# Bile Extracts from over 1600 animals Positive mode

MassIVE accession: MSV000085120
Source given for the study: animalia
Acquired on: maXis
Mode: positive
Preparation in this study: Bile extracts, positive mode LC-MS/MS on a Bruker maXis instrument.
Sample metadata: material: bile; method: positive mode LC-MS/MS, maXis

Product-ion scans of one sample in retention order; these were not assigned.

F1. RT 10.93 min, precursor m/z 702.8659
Peak m/z | I
:-: | :-:
158.963 | 173
226.950 | 1000
227.954 | 21
228.953 | 21
294.932 | 51
362.925 | 102
430.914 | 28

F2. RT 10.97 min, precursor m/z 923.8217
Peak m/z | I
:-: | :-:
158.961 | 220
160.036 | 44
176.063 | 43
200.921 | 44
200.952 | 76
216.931 | 68
226.867 | 45
226.952 | 1000
227.962 | 45
243.940 | 73
294.938 | 98
310.999 | 56
311.917 | 111
312.963 | 50
315.002 | 82
329.247 | 68
336.930 | 102
352.906 | 65
362.880 | 49
362.934 | 146
379.912 | 96
430.859 | 54
430.914 | 168
435.102 | 59
437.173 | 44
447.892 | 102
448.940 | 71
493.057 | 53
498.899 | 63
499.913 | 53
515.719 | 49
515.855 | 43
515.898 | 76
645.906 | 49
652.932 | 45

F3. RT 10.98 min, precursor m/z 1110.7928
Peak m/z | I
:-: | :-:
158.962 | 168
200.941 | 51
226.950 | 1000
270.980 | 68
294.939 | 140
312.038 | 50
362.925 | 550
363.932 | 84
390.927 | 45
430.824 | 102
430.904 | 709
431.913 | 72
432.922 | 57
472.920 | 49
484.761 | 47
498.897 | 361
499.934 | 84
540.841 | 47
566.887 | 355
567.878 | 53
569.925 | 47
632.954 | 48
634.785 | 45
634.874 | 164
635.868 | 49
702.868 | 183
703.911 | 51
705.505 | 45
770.835 | 108
838.823 | 105
870.828 | 46
974.803 | 71

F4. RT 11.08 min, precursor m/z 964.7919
Peak m/z | I
:-: | :-:
134.990 | 57
158.962 | 227
200.946 | 162
216.919 | 250
226.952 | 1000
246.957 | 53
270.972 | 104
294.951 | 71
336.920 | 79
336.937 | 93
352.893 | 111
354.110 | 52
354.883 | 76
355.882 | 54
362.137 | 57
362.879 | 106
362.925 | 184
363.910 | 67
372.904 | 56
404.910 | 96
418.881 | 55
420.884 | 199
422.879 | 113
425.881 | 59
430.907 | 142
474.938 | 71
487.158 | 55
488.873 | 95
498.885 | 153
540.891 | 61
556.873 | 85
566.905 | 60
607.065 | 54
679.892 | 63

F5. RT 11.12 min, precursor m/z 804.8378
Peak m/z | I
:-: | :-:
135.000 | 52
158.963 | 97
184.960 | 40
200.917 | 38
226.858 | 33
226.900 | 91
226.949 | 1000
243.936 | 35
270.982 | 52
294.938 | 171
353.276 | 36
362.826 | 38
362.924 | 335
363.920 | 52
393.926 | 36
398.932 | 36
430.906 | 338
463.191 | 62
498.894 | 124
530.863 | 34
560.912 | 34
566.901 | 71
600.882 | 34
702.867 | 50

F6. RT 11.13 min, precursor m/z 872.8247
Peak m/z | I
:-: | :-:
158.962 | 149
200.951 | 123
216.903 | 65
226.950 | 1000
227.955 | 47
270.971 | 75
294.942 | 99
298.018 | 41
358.938 | 45
362.920 | 434
430.912 | 322
462.731 | 44
464.905 | 65
474.927 | 47
498.894 | 108
566.898 | 100
600.884 | 47
634.887 | 47
702.845 | 67

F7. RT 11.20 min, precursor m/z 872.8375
Peak m/z | I
:-: | :-:
158.959 | 66
158.991 | 38
160.970 | 38
190.976 | 43
217.085 | 38
226.902 | 52
226.951 | 1000
227.951 | 57
243.942 | 39
254.978 | 40
270.981 | 104
294.929 | 149
310.996 | 46
312.025 | 41
358.956 | 38
362.806 | 47
362.923 | 247
392.862 | 54
430.886 | 121
430.922 | 237
431.849 | 38
460.861 | 38
462.869 | 49
498.869 | 60
498.898 | 117
566.878 | 47
566.925 | 49
600.878 | 44
634.854 | 49
634.900 | 66
692.040 | 44
744.834 | 41
869.728 | 44

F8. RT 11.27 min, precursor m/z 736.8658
Peak m/z | I
:-: | :-:
158.965 | 237
189.026 | 41
226.950 | 1000
227.948 | 69
228.954 | 68
260.923 | 46
261.036 | 40
270.975 | 124
294.938 | 101
362.930 | 160
393.939 | 37
430.918 | 175

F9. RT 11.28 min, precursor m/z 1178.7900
Peak m/z | I
:-: | :-:
158.964 | 134
200.949 | 93
226.949 | 1000
227.952 | 72
294.930 | 184
296.997 | 83
299.025 | 89
336.927 | 72
362.926 | 592
430.917 | 735
431.924 | 66
472.902 | 63
485.809 | 58
498.904 | 552
499.912 | 58
566.818 | 109
566.896 | 444
567.891 | 85
568.937 | 58
608.867 | 66
634.841 | 131
634.886 | 271
635.872 | 73
702.700 | 58
702.782 | 77
702.862 | 256
717.243 | 54
770.772 | 83
770.854 | 235
839.843 | 100
841.714 | 56
853.940 | 59
971.803 | 62

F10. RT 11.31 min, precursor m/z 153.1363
Peak m/z | I
:-: | :-:
95.057 | 58
96.077 | 100
125.108 | 149
153.138 | 1000

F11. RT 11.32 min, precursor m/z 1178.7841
Peak m/z | I
:-: | :-:
158.962 | 129
226.952 | 650
227.945 | 47
270.980 | 79
294.934 | 104
362.874 | 81
362.926 | 644
430.812 | 61
430.911 | 1000
431.863 | 100
431.913 | 48
431.958 | 47
498.900 | 309
499.916 | 67
500.893 | 154
566.789 | 129
566.890 | 519
567.909 | 64
634.880 | 301
702.866 | 311
770.805 | 48
770.863 | 125
838.860 | 110
906.779 | 47
907.839 | 62

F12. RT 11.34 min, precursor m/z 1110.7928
Peak m/z | I
:-: | :-:
158.964 | 151
226.949 | 1000
227.956 | 125
294.927 | 125
362.842 | 77
362.925 | 912
364.912 | 51
398.973 | 48
430.781 | 64
430.837 | 122
430.908 | 935
431.863 | 56
431.924 | 86
484.968 | 46
496.877 | 44
498.762 | 81
498.809 | 96
498.858 | 148
498.894 | 314
499.887 | 51
515.974 | 45
566.872 | 327
630.234 | 45
631.840 | 49
634.876 | 393
635.863 | 46
680.914 | 47
702.773 | 44
702.843 | 200
703.855 | 55
770.861 | 134
838.785 | 68

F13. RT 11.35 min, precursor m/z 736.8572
Peak m/z | I
:-: | :-:
158.960 | 276
200.952 | 52
204.992 | 32
226.865 | 32
226.950 | 1000
228.938 | 40
256.957 | 36
258.935 | 40
269.993 | 37
270.977 | 64
294.938 | 111
310.976 | 31
325.921 | 33
329.013 | 45
338.973 | 36
357.037 | 32
362.922 | 180
413.222 | 33
430.918 | 164
469.023 | 37
498.908 | 35
566.882 | 47
567.889 | 47
665.011 | 33

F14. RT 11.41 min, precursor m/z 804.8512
Peak m/z | I
:-: | :-:
132.981 | 43
158.933 | 37
158.958 | 95
226.949 | 1000
227.958 | 60
228.948 | 42
243.945 | 57
270.978 | 98
294.937 | 90
336.912 | 60
362.926 | 361
364.918 | 40
430.910 | 227
498.897 | 91
514.877 | 37
530.850 | 41
566.896 | 64
595.900 | 42

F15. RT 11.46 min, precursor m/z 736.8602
Peak m/z | I
:-: | :-:
134.988 | 36
158.962 | 350
163.024 | 43
200.952 | 39
226.892 | 42
226.950 | 1000
227.953 | 89
228.956 | 33
269.988 | 38
270.977 | 132
294.936 | 115
332.956 | 43
362.923 | 82
430.894 | 87
450.942 | 35

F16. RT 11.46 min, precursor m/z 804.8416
Peak m/z | I
:-: | :-:
158.965 | 210
200.945 | 52
216.922 | 84
226.903 | 42
226.951 | 1000
227.957 | 80
270.954 | 49
270.976 | 49
288.155 | 40
294.931 | 115
336.909 | 43
362.785 | 48
362.859 | 44
362.920 | 286
420.888 | 61
430.907 | 259
447.875 | 41
463.210 | 84
566.886 | 138
663.888 | 42

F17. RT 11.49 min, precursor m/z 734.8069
Peak m/z | I
:-: | :-:
134.999 | 57
158.961 | 312
200.915 | 36
200.954 | 111
218.924 | 38
226.950 | 1000
227.957 | 39
232.923 | 42
243.944 | 56
256.963 | 49
258.960 | 42
270.969 | 50
294.935 | 75
324.893 | 56
362.922 | 66
430.905 | 63

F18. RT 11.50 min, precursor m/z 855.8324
Peak m/z | I
:-: | :-:
134.994 | 70
158.960 | 194
216.917 | 42
226.952 | 1000
227.953 | 56
242.935 | 60
243.939 | 124
272.024 | 45
294.946 | 47
298.033 | 44
311.931 | 56
312.032 | 63
327.996 | 41
336.938 | 48
362.929 | 121
378.997 | 41
379.915 | 63
430.908 | 96
437.183 | 44
446.910 | 48
446.974 | 51
447.898 | 106
448.007 | 40
498.908 | 93
596.963 | 42
609.681 | 40

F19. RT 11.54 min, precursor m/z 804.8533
Peak m/z | I
:-: | :-:
158.965 | 206
165.011 | 45
200.955 | 95
226.899 | 57
226.949 | 1000
243.945 | 58
256.958 | 65
270.981 | 55
294.943 | 125
295.944 | 57
362.884 | 81
362.933 | 304
430.911 | 303
431.920 | 55
506.933 | 47
566.886 | 82
621.867 | 47
634.885 | 57
670.617 | 46
723.972 | 45

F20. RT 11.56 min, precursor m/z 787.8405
Peak m/z | I
:-: | :-:
107.968 | 69
158.941 | 95
158.962 | 289
176.060 | 64
177.056 | 57
200.943 | 59
200.964 | 59
226.950 | 1000
243.943 | 300
244.985 | 66
246.915 | 58
311.001 | 100
311.931 | 64
312.002 | 66
312.036 | 101
315.003 | 56
324.879 | 59
362.931 | 92
379.921 | 76
447.890 | 54
515.917 | 56

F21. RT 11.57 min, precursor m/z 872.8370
Peak m/z | I
:-: | :-:
158.967 | 81
226.952 | 1000
227.953 | 47
228.956 | 52
270.978 | 52
294.933 | 214
295.930 | 49
301.200 | 34
302.969 | 33
362.929 | 372
363.941 | 34
394.946 | 33
422.918 | 41
430.910 | 332
464.901 | 35
465.213 | 41
498.899 | 57
517.931 | 40
566.875 | 69
608.891 | 38
838.826 | 33
858.734 | 37
870.691 | 39

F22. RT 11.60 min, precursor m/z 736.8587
Peak m/z | I
:-: | :-:
158.960 | 288
200.954 | 34
226.897 | 94
226.949 | 1000
258.034 | 55
270.985 | 45
294.937 | 96
312.048 | 33
326.945 | 35
362.921 | 137
430.902 | 98
474.943 | 33
498.898 | 103
671.644 | 40

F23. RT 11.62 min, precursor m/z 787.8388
Peak m/z | I
:-: | :-:
107.962 | 56
158.961 | 200
175.037 | 103
175.951 | 49
176.067 | 113
196.988 | 71
200.952 | 56
226.950 | 1000
227.948 | 64
242.924 | 67
243.942 | 192
244.009 | 55
244.133 | 51
244.977 | 83
270.971 | 55
278.133 | 48
280.963 | 54
294.944 | 66
302.921 | 53
311.006 | 66
311.950 | 85
312.046 | 134
327.969 | 56
336.931 | 74
362.874 | 48
362.919 | 135
383.008 | 65
398.162 | 48
430.912 | 127
432.923 | 50
447.034 | 51
447.901 | 66

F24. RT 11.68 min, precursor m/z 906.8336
Peak m/z | I
:-: | :-:
158.961 | 113
226.951 | 1000
227.953 | 61
294.934 | 136
362.928 | 322
430.913 | 235
431.911 | 20
498.898 | 87
634.882 | 33

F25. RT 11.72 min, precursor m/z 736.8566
Peak m/z | I
:-: | :-:
158.968 | 208
161.011 | 31
200.950 | 48
226.887 | 37
226.951 | 1000
227.958 | 36
243.944 | 38
258.948 | 37
260.943 | 36
270.956 | 45
294.939 | 128
313.041 | 32
327.007 | 37
362.926 | 138
363.939 | 38
430.909 | 172
498.902 | 82
670.614 | 36

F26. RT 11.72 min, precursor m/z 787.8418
Peak m/z | I
:-: | :-:
107.967 | 78
134.005 | 49
158.942 | 67
158.962 | 129
175.028 | 72
175.952 | 59
176.065 | 67
200.914 | 46
200.952 | 89
216.923 | 52
226.952 | 1000
227.940 | 49
228.954 | 64
243.894 | 61
243.945 | 307
270.906 | 53
270.972 | 68
294.931 | 107
311.004 | 50
312.024 | 77
362.925 | 137
430.916 | 69
446.889 | 50
460.867 | 46
561.985 | 47

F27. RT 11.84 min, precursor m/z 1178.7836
Peak m/z | I
:-: | :-:
135.004 | 67
146.991 | 52
158.966 | 168
226.953 | 763
270.976 | 108
294.941 | 118
336.916 | 67
362.925 | 556
363.936 | 100
430.804 | 57
430.838 | 77
430.912 | 1000
431.903 | 101
431.932 | 85
432.918 | 65
461.192 | 52
465.236 | 54
498.903 | 517
499.886 | 54
501.962 | 53
515.894 | 67
566.787 | 92
566.883 | 419
568.894 | 99
634.878 | 335
635.875 | 93
637.907 | 54
702.829 | 301
702.871 | 254
770.863 | 126
771.876 | 69
772.829 | 67
838.859 | 100
839.897 | 52
906.842 | 102
974.875 | 70

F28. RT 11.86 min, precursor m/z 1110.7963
Peak m/z | I
:-: | :-:
158.963 | 127
226.950 | 1000
270.983 | 45
294.941 | 230
298.030 | 50
340.916 | 45
362.922 | 812
363.938 | 71
430.766 | 55
430.821 | 44
430.915 | 863
431.918 | 97
432.930 | 41
498.807 | 56
498.896 | 530
499.900 | 85
503.247 | 41
515.898 | 49
566.880 | 373
567.895 | 125
634.888 | 306
635.883 | 67
637.048 | 41
702.867 | 261
703.894 | 41
770.862 | 119
838.809 | 66
839.859 | 42
906.817 | 73

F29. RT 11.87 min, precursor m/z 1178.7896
Peak m/z | I
:-: | :-:
158.965 | 130
226.892 | 56
226.953 | 583
227.950 | 57
243.946 | 46
250.165 | 46
270.929 | 70
270.970 | 124
294.936 | 249
352.883 | 50
362.898 | 211
362.930 | 772
363.874 | 52
363.926 | 50
378.853 | 50
421.226 | 63
430.808 | 107
430.916 | 1000
431.916 | 66
498.825 | 84
498.908 | 371
499.903 | 71
566.777 | 68
566.880 | 593
634.885 | 276
635.879 | 86
636.903 | 64
702.867 | 302
705.953 | 48
770.846 | 203
838.841 | 88
906.806 | 87
974.822 | 71

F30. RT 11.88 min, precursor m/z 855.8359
Peak m/z | I
:-: | :-:
129.984 | 39
140.046 | 40
148.950 | 48
158.960 | 127
184.989 | 41
198.986 | 44
200.956 | 68
226.952 | 1000
227.952 | 47
230.979 | 42
243.938 | 290
270.980 | 41
294.908 | 52
294.943 | 64
311.012 | 72
311.925 | 68
311.976 | 41
312.031 | 111
336.959 | 45
362.927 | 181
379.921 | 99
380.998 | 41
430.909 | 83
438.180 | 46
446.860 | 42
447.865 | 43
447.903 | 140
447.974 | 48
498.908 | 109

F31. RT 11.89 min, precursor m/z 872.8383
Peak m/z | I
:-: | :-:
158.955 | 151
226.950 | 1000
228.935 | 55
270.977 | 82
294.935 | 316
326.919 | 59
362.924 | 472
379.909 | 71
430.909 | 446
498.868 | 79
498.904 | 124
532.903 | 54
566.878 | 78
634.879 | 79
650.788 | 55
702.836 | 57

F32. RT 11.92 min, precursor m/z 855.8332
Peak m/z | I
:-: | :-:
158.921 | 41
158.965 | 116
176.068 | 46
200.951 | 43
226.809 | 33
226.949 | 1000
227.945 | 45
234.984 | 34
243.916 | 46
243.941 | 168
244.973 | 48
262.931 | 34
269.997 | 36
270.966 | 49
294.931 | 100
298.025 | 42
310.980 | 44
311.924 | 74
312.041 | 82
336.913 | 33
362.921 | 217
377.030 | 37
379.913 | 45
392.940 | 37
430.913 | 111
444.907 | 36
447.918 | 54

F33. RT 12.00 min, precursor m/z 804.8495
Peak m/z | I
:-: | :-:
135.004 | 51
158.968 | 110
160.977 | 34
177.975 | 34
194.082 | 37
226.949 | 1000
243.944 | 58
270.923 | 35
270.975 | 36
294.935 | 145
362.929 | 417
395.927 | 35
423.936 | 31
430.857 | 77
430.920 | 169
431.931 | 45
463.212 | 37
465.229 | 45
498.911 | 56
499.876 | 32
566.895 | 67
567.886 | 33

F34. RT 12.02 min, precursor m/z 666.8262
Peak m/z | I
:-: | :-:
115.951 | 45
124.940 | 44
134.998 | 48
158.941 | 82
158.965 | 500
190.974 | 91
200.949 | 55
216.908 | 52
226.825 | 52
226.951 | 1000
227.947 | 69
243.940 | 43
274.908 | 46
280.011 | 44
294.942 | 72
311.296 | 149
312.286 | 56
362.893 | 57
430.913 | 76
498.908 | 61

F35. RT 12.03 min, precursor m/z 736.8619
Peak m/z | I
:-: | :-:
158.950 | 40
158.966 | 72
191.017 | 25
226.856 | 27
226.950 | 1000
227.955 | 37
243.926 | 42
258.942 | 30
270.980 | 49
294.932 | 116
362.930 | 109
430.906 | 193
566.898 | 29
672.784 | 27

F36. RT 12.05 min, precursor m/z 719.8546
Peak m/z | I
:-: | :-:
158.921 | 49
158.965 | 165
176.061 | 93
200.951 | 131
226.951 | 1000
227.951 | 58
242.906 | 54
242.964 | 54
243.932 | 193
244.984 | 55
245.976 | 47
247.003 | 48
270.971 | 150
293.060 | 47
311.927 | 80
312.017 | 120
362.936 | 66
365.040 | 50
376.977 | 47
438.148 | 49
447.887 | 59
498.873 | 47
516.772 | 47

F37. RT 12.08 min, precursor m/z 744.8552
Peak m/z | I
:-: | :-:
134.025 | 75
158.964 | 92
200.952 | 1000
202.988 | 101
226.893 | 95
226.952 | 601
228.956 | 60
269.955 | 71
270.974 | 521
294.945 | 83
336.927 | 607
341.998 | 54
362.922 | 69
379.922 | 61
404.899 | 120
404.923 | 153
406.916 | 72
406.960 | 68
430.875 | 65
432.922 | 56
447.875 | 56
472.905 | 64
474.934 | 120
498.898 | 65
612.625 | 62

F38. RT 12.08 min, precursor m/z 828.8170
Peak m/z | I
:-: | :-:
128.952 | 49
135.006 | 88
158.961 | 325
170.028 | 53
176.068 | 65
200.945 | 230
216.923 | 468
218.917 | 104
225.039 | 61
226.897 | 97
226.949 | 1000
227.947 | 63
228.951 | 51
243.941 | 51
270.974 | 96
294.941 | 168
352.899 | 175
353.974 | 50
354.045 | 53
354.893 | 95
355.080 | 48
362.844 | 51
362.920 | 128
404.922 | 62
417.966 | 52
420.889 | 166
430.904 | 156
431.924 | 59
465.222 | 48
488.877 | 75
498.909 | 53

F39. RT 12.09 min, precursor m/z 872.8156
Peak m/z | I
:-: | :-:
158.959 | 122
200.951 | 104
216.930 | 44
226.909 | 43
226.952 | 1000
227.957 | 66
243.951 | 71
270.973 | 43
292.963 | 43
294.942 | 127
360.888 | 40
362.926 | 324
363.922 | 39
379.914 | 60
401.013 | 38
405.957 | 56
430.858 | 84
430.910 | 332
431.928 | 51
447.909 | 49
464.883 | 66
464.968 | 70
466.908 | 41
472.903 | 50
498.904 | 79
499.894 | 38
566.856 | 87
566.896 | 67
634.879 | 41
702.831 | 42
770.855 | 49

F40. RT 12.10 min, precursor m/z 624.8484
Peak m/z | I
:-: | :-:
134.996 | 49
158.969 | 138
169.952 | 35
172.992 | 35
200.943 | 72
204.987 | 47
208.122 | 34
216.925 | 422
218.919 | 132
226.950 | 591
227.965 | 37
243.948 | 33
248.978 | 39
270.974 | 39
284.900 | 41
331.959 | 33
333.949 | 52
352.907 | 43
353.224 | 33
393.967 | 78
413.974 | 37
455.990 | 40
458.000 | 47
477.986 | 79
478.967 | 46
478.997 | 47
540.005 | 136
541.020 | 45
558.030 | 113
621.385 | 33
622.030 | 1000
623.030 | 185
